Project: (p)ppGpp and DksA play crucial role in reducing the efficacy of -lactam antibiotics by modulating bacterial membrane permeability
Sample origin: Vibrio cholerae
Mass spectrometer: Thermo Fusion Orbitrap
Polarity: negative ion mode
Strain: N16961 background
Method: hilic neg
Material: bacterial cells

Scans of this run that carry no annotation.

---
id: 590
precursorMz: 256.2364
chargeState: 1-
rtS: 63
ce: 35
data:
  - MZ: 255.2329
    int: 10
  - MZ: 256.2361
    int: 100

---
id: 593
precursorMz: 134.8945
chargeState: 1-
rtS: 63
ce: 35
data:
  - MZ: 59.0135
    int: 2
  - MZ: 99.9254
    int: 39
  - MZ: 134.8942
    int: 100

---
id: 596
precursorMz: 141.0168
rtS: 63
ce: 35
data:
  - MZ: 59.0135
    int: 100

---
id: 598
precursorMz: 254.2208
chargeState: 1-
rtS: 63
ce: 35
data:
  - MZ: 253.2170
    int: 14
  - MZ: 254.2204
    int: 100

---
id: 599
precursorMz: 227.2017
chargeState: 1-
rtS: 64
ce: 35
data:
  - MZ: 227.2014
    int: 100

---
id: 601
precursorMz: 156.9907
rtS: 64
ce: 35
data:
  - MZ: 59.0135
    int: 100

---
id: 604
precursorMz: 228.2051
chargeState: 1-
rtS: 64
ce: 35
data:
  - MZ: 227.2013
    int: 10
  - MZ: 228.2047
    int: 100

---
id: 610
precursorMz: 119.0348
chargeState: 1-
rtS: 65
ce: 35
data:
  - MZ: 59.0135
    int: 100

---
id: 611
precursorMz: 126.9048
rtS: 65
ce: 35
data:
  - MZ: 59.0135
    int: 14
  - MZ: 79.9569
    int: 4
  - MZ: 80.9646
    int: 3
  - MZ: 81.8739
    int: 2
  - MZ: 99.0499
    int: 2
  - MZ: 126.9046
    int: 100

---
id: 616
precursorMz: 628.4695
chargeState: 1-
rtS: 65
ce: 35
data:
  - MZ: 253.2171
    int: 35
  - MZ: 374.2445
    int: 100
  - MZ: 375.2477
    int: 6

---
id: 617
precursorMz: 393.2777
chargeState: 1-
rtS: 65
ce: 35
data:
  - MZ: 59.0135
    int: 100
  - MZ: 60.0168
    int: 18
  - MZ: 61.0176
    int: 32
  - MZ: 61.9878
    int: 12
  - MZ: 103.0363
    int: 8
  - MZ: 219.9742
    int: 8
  - MZ: 225.1857
    int: 13
  - MZ: 255.2325
    int: 27

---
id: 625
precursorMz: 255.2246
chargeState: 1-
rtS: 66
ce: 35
data:
  - MZ: 254.2205
    int: 2
  - MZ: 255.2331
    int: 100

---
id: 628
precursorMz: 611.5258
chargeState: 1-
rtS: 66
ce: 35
data:
  - MZ: 253.2170
    int: 100
  - MZ: 254.2203
    int: 5
  - MZ: 281.2483
    int: 12

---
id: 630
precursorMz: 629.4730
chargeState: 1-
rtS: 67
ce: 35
data:
  - MZ: 253.2169
    int: 38
  - MZ: 254.2203
    int: 24
  - MZ: 255.2330
    int: 5
  - MZ: 374.2444
    int: 100
  - MZ: 375.2476
    int: 93

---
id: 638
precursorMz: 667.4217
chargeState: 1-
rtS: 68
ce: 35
data:
  - MZ: 253.2170
    int: 100

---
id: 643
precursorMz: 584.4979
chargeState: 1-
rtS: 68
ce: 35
data:
  - MZ: 171.1387
    int: 6
  - MZ: 227.2013
    int: 19
  - MZ: 253.2169
    int: 100
  - MZ: 254.2204
    int: 71
  - MZ: 255.2330
    int: 21

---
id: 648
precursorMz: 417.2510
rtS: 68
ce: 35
data:
  - MZ: 59.0135
    int: 100
  - MZ: 374.2444
    int: 14

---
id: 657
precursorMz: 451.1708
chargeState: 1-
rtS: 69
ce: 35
data:
  - MZ: 61.9879
    int: 100
  - MZ: 74.9901
    int: 37
  - MZ: 147.9541
    int: 34
  - MZ: 251.0853
    int: 40
  - MZ: 253.2166
    int: 54
  - MZ: 358.8430
    int: 41

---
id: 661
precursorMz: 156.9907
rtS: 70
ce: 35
data:
  - MZ: 59.0135
    int: 100

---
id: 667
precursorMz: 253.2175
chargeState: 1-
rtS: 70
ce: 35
data:
  - MZ: 209.1543
    int: 6
  - MZ: 253.2169
    int: 100

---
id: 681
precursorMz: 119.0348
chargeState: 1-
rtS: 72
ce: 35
data:
  - MZ: 59.0135
    int: 100

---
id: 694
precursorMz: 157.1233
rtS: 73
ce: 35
data:
  - MZ: 59.0135
    int: 100

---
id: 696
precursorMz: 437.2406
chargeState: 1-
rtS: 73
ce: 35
data:
  - MZ: 59.0135
    int: 5
  - MZ: 61.9880
    int: 100

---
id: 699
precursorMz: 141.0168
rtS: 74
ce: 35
data:
  - MZ: 59.0135
    int: 100

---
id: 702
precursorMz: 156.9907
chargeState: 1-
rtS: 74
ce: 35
data:
  - MZ: 59.0135
    int: 100

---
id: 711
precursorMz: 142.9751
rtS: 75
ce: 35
data:
  - MZ: 59.0135
    int: 100

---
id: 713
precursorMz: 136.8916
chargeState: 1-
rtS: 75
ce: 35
data:
  - MZ: 50.9029
    int: 7
  - MZ: 58.8900
    int: 6
  - MZ: 61.9881
    int: 43
  - MZ: 82.0369
    int: 6
  - MZ: 93.0342
    int: 14
  - MZ: 99.9254
    int: 34
  - MZ: 100.9256
    int: 7
  - MZ: 101.9234
    int: 8
  - MZ: 122.9121
    int: 6
  - MZ: 136.8914
    int: 100

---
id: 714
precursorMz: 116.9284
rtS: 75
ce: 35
data:
  - MZ: 59.0134
    int: 14
  - MZ: 99.9254
    int: 100
  - MZ: 116.9281
    int: 74

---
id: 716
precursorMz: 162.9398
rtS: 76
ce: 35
data:
  - MZ: 61.9880
    int: 100

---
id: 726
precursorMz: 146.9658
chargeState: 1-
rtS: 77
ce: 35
data:
  - MZ: 61.9881
    int: 100
  - MZ: 68.5336
    int: 11
  - MZ: 69.4380
    int: 11
  - MZ: 84.4508
    int: 12
  - MZ: 93.8208
    int: 11
  - MZ: 100.4387
    int: 12
  - MZ: 107.4747
    int: 12
  - MZ: 115.3320
    int: 14
  - MZ: 133.6550
    int: 13
  - MZ: 133.9994
    int: 12
